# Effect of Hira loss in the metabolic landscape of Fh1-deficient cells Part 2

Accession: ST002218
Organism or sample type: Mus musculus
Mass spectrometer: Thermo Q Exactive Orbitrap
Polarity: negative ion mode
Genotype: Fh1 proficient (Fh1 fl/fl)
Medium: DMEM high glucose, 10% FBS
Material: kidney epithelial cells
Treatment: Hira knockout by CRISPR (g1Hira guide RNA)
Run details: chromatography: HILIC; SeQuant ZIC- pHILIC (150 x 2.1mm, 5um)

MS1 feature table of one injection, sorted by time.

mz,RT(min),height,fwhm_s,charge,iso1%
256.086,9.03,7.9e4,49,-,-
321.081,9.03,7.5e4,15,-,-
366.152,9.03,7.2e4,10,-,-
188.068,9.03,7.0e4,12,-,-
273.121,9.05,7.5e5,15,1,12
465.198,9.05,2.0e5,19,-,-
300.112,9.05,1.8e5,17,-,-
74.025,9.05,1.2e5,38,-,-
381.102,9.05,1.1e5,16,-,-
270.102,9.05,1.0e5,43,-,-
163.076,9.05,7.1e4,15,-,-
191.067,9.07,8.9e5,14,1,8
71.014,9.07,8.7e5,19,-,-
390.145,9.07,8.4e5,40,1,18
87.009,9.07,6.8e5,14,-,-
383.115,9.07,2.1e5,12,1,25
248.058,9.07,1.6e5,17,-,-
510.103,9.07,1.4e5,36,-,-
463.094,9.07,1.2e5,17,-,-
153.017,9.07,1.2e5,19,-,-
201.038,9.07,1.1e5,16,-,-
371.131,9.07,9.4e4,7,-,-
344.099,9.07,9.0e4,16,-,-
234.042,9.07,9.0e4,19,-,-
172.993,9.07,7.5e4,9,-,-
223.109,9.07,7.1e4,22,-,-
131.046,9.09,7.0e5,6,-,-
283.030,9.09,1.5e5,15,-,-
299.015,9.09,9.1e4,7,-,-
386.183,9.09,8.5e4,60,-,-
303.145,9.09,7.6e4,19,-,-
146.082,9.11,1.1e5,12,-,-
219.034,9.11,1.0e5,15,-,-
293.011,9.11,1.0e5,35,-,-
690.166,9.11,8.5e4,11,-,-
103.999,9.13,6.0e5,79,-,-
326.146,9.13,2.1e5,9,-,-
186.038,9.13,8.5e4,22,-,-
258.982,9.15,8.3e5,47,-,-
80.917,9.15,1.8e5,51,-,-
86.025,9.15,1.7e5,70,-,-
107.050,9.15,1.6e5,130,-,-
144.067,9.15,1.4e5,12,-,-
418.173,9.15,1.3e5,41,-,-
191.129,9.15,1.1e5,65,-,-
261.984,9.15,8.1e4,22,-,-
73.030,9.17,8.7e5,16,-,-
269.104,9.17,7.4e4,6,-,-
98.025,9.19,7.5e5,35,-,-
140.072,9.19,7.3e5,34,-,-
92.022,9.19,2.5e5,254,-,-
215.022,9.19,1.2e5,17,-,-
519.145,9.19,9.1e4,22,-,-
167.035,9.19,7.5e4,6,-,-
118.055,9.21,3.8e5,20,-,-
78.919,9.21,2.3e5,24,-,-
201.077,9.21,1.8e5,95,-,-
176.010,9.21,1.6e5,16,-,-
182.049,9.21,1.5e5,10,-,-
259.986,9.21,1.1e5,29,-,-
195.078,9.21,9.6e4,10,-,-
405.192,9.21,9.4e4,11,-,-
292.017,9.21,8.3e4,12,-,-
136.040,9.21,7.8e4,17,-,-
375.115,9.24,3.4e5,17,-,-
300.130,9.24,3.3e5,16,-,-
540.227,9.24,2.6e5,12,-,-
238.010,9.24,2.1e5,14,-,-
376.119,9.24,2.0e5,34,-,-
531.185,9.24,1.9e5,20,-,-
99.045,9.24,1.8e5,89,-,-
227.093,9.24,1.5e5,44,-,-
378.137,9.24,1.4e5,12,-,-
115.921,9.24,1.4e5,17,-,-
245.095,9.24,1.2e5,6,-,-
93.018,9.24,9.1e4,20,-,-
277.086,9.24,8.7e4,5,-,-
72.009,9.26,7.0e5,15,-,-
470.179,9.26,4.3e5,12,-,-
418.192,9.26,3.0e5,45,-,-
177.040,9.26,2.4e5,17,-,-
74.531,9.26,2.3e5,16,-,-
281.074,9.26,2.1e5,14,-,-
320.097,9.26,2.0e5,15,-,-
272.087,9.26,1.8e5,12,-,-
261.067,9.26,1.4e5,6,-,-
376.092,9.26,1.3e5,16,-,-
340.071,9.26,1.2e5,9,-,-
681.267,9.26,1.1e5,11,-,-
322.096,9.26,1.1e5,9,-,-
316.125,9.26,9.2e4,14,-,-
71.014,9.28,9.6e5,10,-,-
74.025,9.28,6.8e5,14,-,-
308.058,9.28,6.0e5,34,1,7
400.132,9.28,3.5e5,11,-,-
214.071,9.28,1.7e5,9,-,-
235.155,9.28,8.1e4,9,-,-
274.177,9.30,3.4e5,16,-,-
118.045,9.30,3.3e5,14,-,-
305.104,9.30,3.1e5,17,-,-
75.009,9.30,2.9e5,10,-,-
265.148,9.30,1.4e5,42,-,-
118.017,9.30,1.3e5,7,-,-
342.134,9.30,1.3e5,6,-,-
118.058,9.30,1.1e5,16,-,-
310.139,9.30,7.6e4,17,-,-
85.030,9.32,7.2e5,56,-,-
307.095,9.32,4.4e5,21,-,-
212.054,9.32,3.5e5,21,-,-
119.048,9.32,3.1e5,16,-,-
225.062,9.32,1.2e5,31,-,-
118.042,9.32,1.2e5,10,-,-
275.066,9.32,1.1e5,12,-,-
158.044,9.32,1.0e5,19,-,-
302.086,9.32,9.0e4,12,-,-
471.183,9.32,8.3e4,9,-,-
328.059,9.32,8.2e4,7,-,-
126.056,9.32,8.0e4,17,-,-
369.110,9.34,2.1e5,35,-,-
135.082,9.34,1.4e5,20,-,-
174.077,9.34,1.2e5,15,-,-
181.061,9.34,8.8e4,13,-,-
294.180,9.34,8.7e4,64,-,-
73.030,9.36,7.8e5,6,-,-
280.104,9.36,7.6e5,16,1,6
245.043,9.36,5.6e5,5,-,-
102.064,9.36,4.7e5,10,1,8
134.895,9.36,3.8e5,5,-,-
180.067,9.36,3.0e5,5,-,-
146.046,9.36,3.0e5,6,-,-
382.104,9.36,2.9e5,24,-,-
211.001,9.36,1.5e5,13,-,-
216.088,9.36,1.5e5,21,-,-
135.971,9.36,1.4e5,15,-,-
134.865,9.36,1.3e5,10,-,-
210.081,9.36,1.3e5,13,-,-
385.117,9.36,1.3e5,6,-,-
199.098,9.36,1.1e5,10,-,-
486.165,9.36,9.1e4,9,-,-
136.892,9.36,8.1e4,9,-,-
136.991,9.36,8.1e4,22,-,-
117.019,9.38,7.7e5,14,-,-
200.054,9.38,5.8e5,22,1,6
546.173,9.38,3.0e5,29,-,-
454.241,9.38,2.3e5,15,-,-
95.014,9.38,2.0e5,41,-,-
401.076,9.38,1.9e5,8,-,-
72.993,9.38,1.6e5,24,-,-
219.164,9.38,1.1e5,11,-,-
406.173,9.38,9.8e4,6,-,-
419.177,9.38,7.3e4,8,-,-
146.025,9.40,2.1e5,178,-,-
465.198,9.40,1.8e5,15,1,38
391.065,9.40,1.7e5,6,-,-
243.055,9.40,1.7e5,16,-,-
330.123,9.40,1.6e5,9,-,-
211.134,9.40,1.2e5,21,-,-
529.172,9.40,1.2e5,13,-,-
580.173,9.40,1.2e5,6,-,-
558.192,9.40,1.1e5,8,-,-
194.082,9.40,9.9e4,10,-,-
430.157,9.40,9.4e4,10,-,-
463.094,9.40,8.7e4,10,-,-
145.062,9.40,8.7e4,16,-,-
479.079,9.40,7.9e4,6,-,-
149.046,9.42,3.1e5,52,-,-
139.007,9.42,2.8e5,41,-,-
369.085,9.42,2.0e5,9,-,-
310.130,9.42,1.8e5,40,-,-
525.219,9.42,1.7e5,8,-,-
125.024,9.42,1.1e5,24,-,-
131.035,9.44,4.8e5,57,-,-
176.056,9.44,2.0e5,14,-,-
290.088,9.44,1.5e5,8,-,-
445.083,9.44,1.1e5,6,-,-
79.956,9.44,1.1e5,5,-,-
381.102,9.44,9.6e4,5,-,-
264.161,9.44,9.6e4,9,-,-
172.000,9.44,9.0e4,8,-,-
316.140,9.44,8.1e4,10,-,-
419.205,9.44,6.9e4,20,-,-
143.035,9.46,8.4e5,46,-,-
199.001,9.46,6.4e5,10,-,-
310.115,9.46,3.7e5,12,-,-
265.048,9.46,2.8e5,8,-,-
368.156,9.46,1.9e5,37,-,-
218.078,9.46,1.6e5,13,-,-
374.113,9.46,1.4e5,8,-,-
114.028,9.46,1.4e5,22,-,-
169.123,9.46,1.1e5,10,-,-
243.966,9.46,1.1e5,6,-,-
300.112,9.46,8.0e4,9,-,-
299.099,9.46,7.6e4,17,-,-
149.061,9.46,7.3e4,11,-,-
261.984,9.46,7.2e4,6,-,-
183.103,9.46,7.0e4,11,-,-
87.009,9.49,6.9e5,14,-,-
194.049,9.49,4.6e5,9,-,-
382.048,9.49,4.0e5,10,-,-
379.065,9.49,3.2e5,10,-,-
415.103,9.49,1.7e5,9,-,-
123.990,9.49,1.7e5,13,-,-
313.052,9.49,1.6e5,6,-,-
418.001,9.49,1.3e5,5,-,-
222.122,9.49,1.2e5,25,-,-
322.082,9.49,8.7e4,6,-,-
73.030,9.51,9.2e5,24,-,-
124.002,9.51,6.6e5,15,-,-
433.114,9.51,3.7e5,7,-,-
436.114,9.51,2.9e5,11,-,-
482.092,9.51,2.7e5,6,-,-
206.010,9.51,2.1e5,8,-,-
472.118,9.51,2.1e5,9,-,-
166.975,9.51,2.0e5,11,-,-
218.010,9.51,1.6e5,8,-,-
273.000,9.51,1.4e5,5,-,-
221.984,9.51,1.3e5,9,-,-
607.107,9.51,1.3e5,6,-,-
378.098,9.51,1.1e5,4,-,-
137.001,9.51,9.4e4,15,-,-
543.016,9.51,8.2e4,6,-,-
167.035,9.51,7.9e4,10,-,-
75.009,9.53,2.7e5,8,-,-
460.111,9.53,1.8e5,7,-,-
431.091,9.53,1.6e5,14,-,-
492.121,9.53,1.2e5,10,-,-
263.071,9.53,1.2e5,13,-,-
324.016,9.53,1.1e5,9,-,-
97.030,9.53,1.0e5,41,-,-
88.040,9.55,6.5e5,5,-,-
102.056,9.55,5.6e5,19,-,-
521.034,9.55,3.4e5,10,-,-
585.125,9.55,3.4e5,9,1,27
646.048,9.55,1.6e5,9,-,-
835.155,9.55,1.4e5,6,-,-
219.186,9.55,9.8e4,15,-,-
472.014,9.55,8.5e4,7,-,-
396.019,9.55,8.4e4,7,-,-
153.092,9.55,7.8e4,9,-,-
117.019,9.57,7.6e5,26,-,-
79.957,9.57,4.9e5,6,-,-
123.993,9.57,3.8e5,11,-,-
130.095,9.57,1.9e5,58,-,-
127.007,9.57,1.8e5,17,-,-
771.064,9.57,1.7e5,7,-,-
710.141,9.57,1.6e5,10,-,-
445.107,9.57,1.2e5,7,-,-
229.072,9.57,9.8e4,10,-,-
896.080,9.57,9.0e4,5,-,-
452.168,9.57,7.4e4,7,-,-
124.004,9.59,9.1e5,12,-,-
624.067,9.59,6.8e5,9,1,22
874.097,9.59,3.0e5,7,-,-
278.981,9.59,2.4e5,47,-,-
374.037,9.59,2.0e5,7,-,-
320.092,9.59,1.4e5,12,-,-
120.046,9.59,1.4e5,127,-,-
876.094,9.59,1.3e5,6,-,-
243.985,9.59,1.2e5,10,-,-
129.056,9.61,4.9e5,105,-,-
749.082,9.61,4.3e5,9,1,25
94.038,9.61,2.2e5,185,-,-
227.072,9.61,9.7e4,6,-,-
881.170,9.61,9.3e4,7,-,-
99.082,9.61,7.8e4,44,-,-
103.065,9.61,7.4e4,4,-,-
127.077,9.63,2.7e5,230,-,-
106.981,9.63,2.0e5,17,-,-
756.155,9.63,1.5e5,5,-,-
139.023,9.63,1.2e5,12,-,-
76.970,9.63,1.2e5,40,-,-
880.153,9.63,8.7e4,5,-,-
305.045,9.65,8.1e5,45,-,-
286.061,9.65,2.0e5,16,-,-
755.136,9.65,1.3e5,6,-,-
164.000,9.65,1.3e5,14,-,-
243.087,9.65,1.2e5,8,-,-
280.081,9.65,8.4e4,12,-,-
125.004,9.67,7.4e5,12,1,5
79.958,9.67,6.5e5,10,-,-
124.021,9.67,6.4e5,5,-,-
245.114,9.67,4.8e5,15,1,10
506.125,9.67,4.1e5,10,-,-
123.995,9.67,4.0e5,8,-,-
631.142,9.67,3.6e5,9,-,-
171.066,9.67,3.5e5,159,-,-
505.107,9.67,3.5e5,10,-,-
123.970,9.67,3.4e5,9,-,-
630.122,9.67,3.2e5,6,-,-
124.015,9.67,3.1e5,12,-,-
123.998,9.67,2.7e5,12,-,-
79.957,9.67,2.4e5,16,-,-
205.160,9.67,1.4e5,128,-,-
327.098,9.67,1.2e5,11,-,-
121.066,9.67,8.7e4,9,-,-
166.044,9.67,8.2e4,30,-,-
124.044,9.69,2.5e5,19,-,-
762.210,9.69,2.2e5,7,-,-
111.009,9.69,1.3e5,46,-,-
95.980,9.69,1.3e5,35,-,-
141.075,9.69,1.2e5,15,-,-
78.959,9.69,9.6e4,7,-,-
83.014,9.69,9.4e4,10,-,-
123.045,9.69,7.6e4,35,-,-
268.104,9.71,4.9e5,10,-,-
244.119,9.71,2.8e5,23,-,-
637.196,9.71,2.8e5,9,-,-
511.162,9.71,1.5e5,9,-,-
636.176,9.71,1.4e5,8,-,-
221.150,9.71,1.2e5,88,-,-
371.066,9.71,8.4e4,7,-,-
159.030,9.71,7.7e4,14,-,-
279.077,9.73,8.7e5,14,-,-
112.052,9.73,5.9e5,328,-,-
436.159,9.73,5.1e5,12,1,19
184.061,9.73,4.6e5,75,-,-
364.093,9.73,2.4e5,12,-,-
164.035,9.73,2.4e5,46,-,-
242.104,9.73,2.1e5,20,-,-
239.060,9.73,1.9e5,127,-,-
99.009,9.73,1.9e5,59,-,-
386.147,9.73,8.9e4,8,-,-
528.107,9.73,8.5e4,9,-,-
306.086,9.73,8.4e4,17,-,-
255.077,9.73,8.3e4,8,-,-
124.040,9.73,8.1e4,34,-,-
300.120,9.73,7.7e4,14,-,-
140.072,9.76,9.5e5,78,-,-
226.049,9.76,5.6e5,14,-,-
188.093,9.76,3.8e5,20,-,-
202.084,9.76,3.8e5,15,-,-
328.117,9.76,2.6e5,11,-,-
643.250,9.76,2.5e5,9,-,-
241.145,9.76,2.3e5,36,-,-
191.020,9.76,2.3e5,20,-,-
173.045,9.76,2.0e5,19,-,-
277.059,9.76,1.9e5,15,-,-
304.062,9.76,1.9e5,9,-,-
124.122,9.76,1.2e5,8,-,-
89.038,9.76,1.1e5,8,-,-
768.265,9.76,1.1e5,6,-,-
346.128,9.76,1.1e5,8,-,-
307.166,9.76,1.0e5,8,-,-
306.049,9.76,9.3e4,32,-,-
94.030,9.76,9.2e4,10,-,-
261.132,9.76,8.9e4,5,-,-
78.958,9.76,8.0e4,12,-,-
254.104,9.76,7.1e4,4,-,-
302.101,9.78,5.0e5,14,-,-
349.162,9.78,3.1e5,16,-,-
162.077,9.78,3.1e5,11,-,-
230.020,9.78,2.7e5,10,-,-
348.087,9.78,2.5e5,11,-,-
189.077,9.78,2.5e5,33,-,-
215.093,9.78,2.2e5,26,-,-
154.037,9.78,1.9e5,20,-,-
154.055,9.78,1.9e5,7,-,-
300.086,9.78,1.8e5,10,-,-
226.109,9.78,1.6e5,30,-,-
152.996,9.78,1.6e5,10,-,-
227.093,9.78,1.5e5,34,-,-
303.145,9.78,1.2e5,14,-,-
775.338,9.78,1.1e5,7,-,-
321.050,9.78,9.8e4,11,-,-
763.228,9.78,9.0e4,12,-,-
187.098,9.78,8.8e4,34,-,-
154.043,9.78,8.8e4,14,-,-
262.145,9.78,8.2e4,31,-,-
96.977,9.78,7.6e4,8,-,-
245.103,9.78,7.3e4,10,-,-
277.145,9.78,7.0e4,25,-,-
104.035,9.78,6.9e4,34,-,-
242.080,9.80,5.5e5,14,-,-
341.150,9.80,3.3e5,16,-,-
316.117,9.80,3.1e5,15,-,-
110.072,9.80,3.0e5,23,-,-
137.036,9.80,2.3e5,34,-,-
769.284,9.80,1.5e5,9,-,-
638.215,9.80,1.5e5,11,-,-
213.017,9.80,1.3e5,10,-,-
78.959,9.80,1.3e5,13,-,-
192.988,9.80,1.3e5,14,-,-
376.119,9.80,1.2e5,35,-,-
513.199,9.80,1.2e5,9,-,-
283.114,9.80,1.1e5,10,-,-
598.254,9.80,9.7e4,10,-,-
125.001,9.80,9.6e4,10,-,-
286.138,9.80,9.1e4,31,-,-
303.096,9.80,9.1e4,10,-,-
125.061,9.80,8.0e4,35,-,-
294.070,9.80,7.8e4,10,-,-
723.268,9.80,7.7e4,13,-,-
101.064,9.80,6.8e4,11,-,-
644.270,9.82,1.9e5,8,-,-
423.158,9.82,1.9e5,15,-,-
292.073,9.82,1.7e5,11,-,-
142.051,9.82,1.5e5,36,-,-
575.199,9.82,1.3e5,9,-,-
181.027,9.82,1.3e5,11,-,-
152.044,9.82,1.2e5,20,-,-
